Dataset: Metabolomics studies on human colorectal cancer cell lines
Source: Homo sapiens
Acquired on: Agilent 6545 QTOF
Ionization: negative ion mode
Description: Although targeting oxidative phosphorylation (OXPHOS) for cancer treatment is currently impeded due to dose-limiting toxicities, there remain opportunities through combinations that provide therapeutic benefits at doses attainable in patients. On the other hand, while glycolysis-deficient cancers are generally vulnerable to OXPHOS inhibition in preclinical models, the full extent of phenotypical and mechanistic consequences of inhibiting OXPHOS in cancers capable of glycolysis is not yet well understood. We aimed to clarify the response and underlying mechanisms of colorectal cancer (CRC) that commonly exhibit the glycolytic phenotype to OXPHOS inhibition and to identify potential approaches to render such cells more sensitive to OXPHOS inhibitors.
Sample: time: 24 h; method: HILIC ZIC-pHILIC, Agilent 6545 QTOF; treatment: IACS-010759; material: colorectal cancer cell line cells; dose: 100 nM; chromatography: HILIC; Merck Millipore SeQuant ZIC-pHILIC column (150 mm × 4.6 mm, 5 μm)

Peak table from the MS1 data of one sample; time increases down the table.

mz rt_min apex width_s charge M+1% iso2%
378.970 17.36 2.2e3 10 - - -
273.007 17.38 4.1e3 27 - - -
229.971 17.38 3.1e3 22 - - -
417.998 17.38 2.6e3 11 - - -
312.999 17.38 2.4e3 20 - - -
603.985 17.38 2.3e3 6 - - -
566.998 17.38 2.1e3 13 - - -
494.993 17.39 2.4e3 14 - - -
271.023 17.40 9.1e3 19 - - -
1046.009 17.40 3.5e3 25 1 40 -
234.922 17.40 2.5e3 9 - - -
143.035 17.40 2.1e3 7 - - -
297.992 17.41 5.2e3 16 - - -
156.945 17.43 3.5e3 16 - - -
88.041 17.44 1.0e4 20 - - -
297.972 17.44 1.0e4 17 - - -
88.052 17.44 5.4e3 22 - - -
231.004 17.44 2.9e3 101 - - -
156.958 17.44 2.6e3 7 - - -
128.021 17.45 5.4e3 26 - - -
120.053 17.45 4.2e3 14 - - -
352.097 17.45 2.6e3 22 - - -
377.946 17.45 2.2e3 15 - - -
376.966 17.47 4.2e3 14 - - -
209.002 17.47 3.6e3 19 - - -
416.959 17.47 3.2e3 14 - - -
131.060 17.48 2.6e3 17 - - -
208.985 17.49 8.0e3 14 - - -
116.072 17.49 6.3e3 18 - - -
607.075 17.49 5.7e3 18 - - -
234.922 17.49 4.4e3 13 - - -
116.085 17.49 3.1e3 18 - - -
482.930 17.49 3.0e3 14 - - -
522.923 17.50 2.5e3 14 - - -
364.091 17.50 2.5e3 17 - - -
588.895 17.50 2.3e3 14 - - -
131.046 17.51 5.8e3 19 - - -
269.963 17.51 4.3e3 18 - - -
164.000 17.51 4.1e3 22 - - -
156.946 17.52 5.3e3 20 - - -
441.898 17.52 5.2e3 16 - - -
441.924 17.52 2.6e3 11 - - -
79.004 17.52 2.2e3 31 - - -
628.054 17.53 4.7e3 20 - - -
335.957 17.53 2.8e3 12 - - -
274.103 17.53 2.4e3 18 - - -
335.935 17.56 6.0e3 18 - - -
613.139 17.56 4.5e3 18 1 34 -
156.960 17.56 3.1e3 9 - - -
481.891 17.57 3.5e3 16 - - -
607.102 17.57 2.9e3 9 - - -
281.002 17.57 2.4e3 11 - - -
400.891 17.57 2.4e3 5 - - -
174.957 17.58 8.0e3 36 - - -
547.862 17.59 3.1e3 16 - - -
394.997 17.61 3.2e3 26 - - -
127.026 17.61 2.1e3 8 - - -
245.917 17.61 2.1e3 28 - - -
560.898 17.65 5.0e3 14 - - -
650.035 17.65 2.7e3 22 - - -
174.971 17.66 4.3e3 7 - - -
375.927 17.67 3.0e3 5 - - -
233.942 17.67 2.9e3 71 - - -
155.962 17.69 3.4e3 36 - - -
156.949 17.70 3.7e3 7 - - -
129.019 17.71 6.8e3 21 - - -
129.033 17.71 3.9e3 19 - - -
344.999 17.71 2.3e3 19 - - -
352.097 17.73 3.3e3 16 - - -
99.009 17.73 3.0e3 16 - - -
331.000 17.73 2.3e3 28 - - -
112.040 17.74 2.4e3 29 - - -
494.992 17.75 2.4e3 22 - - -
103.040 17.75 2.1e3 17 - - -
148.033 17.75 2.1e3 20 - - -
214.066 17.76 6.7e3 18 - - -
156.960 17.76 2.5e3 5 - - -
156.945 17.77 4.9e3 5 - - -
120.053 17.77 4.7e3 9 - - -
71.014 17.77 3.4e3 15 - - -
350.869 17.77 2.2e3 43 - - -
247.448 17.78 2.3e3 7 - - -
73.030 17.79 2.7e3 15 - - -
86.012 17.82 4.0e3 185 - - -
234.924 17.84 3.6e3 14 - - -
506.856 17.84 2.6e3 22 - - -
440.860 17.85 7.9e3 43 - - -
162.960 17.85 4.1e3 98 - - -
347.885 17.85 2.5e3 35 - - -
139.015 17.85 2.1e3 82 - - -
144.975 17.87 4.6e3 46 - - -
156.948 17.87 4.0e3 14 - - -
242.980 17.87 2.2e3 71 - - -
400.890 17.88 7.0e3 22 - - -
82.976 17.88 2.4e3 34 - - -
188.955 17.93 9.0e3 96 - - -
174.971 17.93 3.9e3 9 - - -
294.923 17.94 7.6e3 87 - - -
228.949 17.94 7.1e3 102 - - -
278.000 17.95 2.2e3 18 - - -
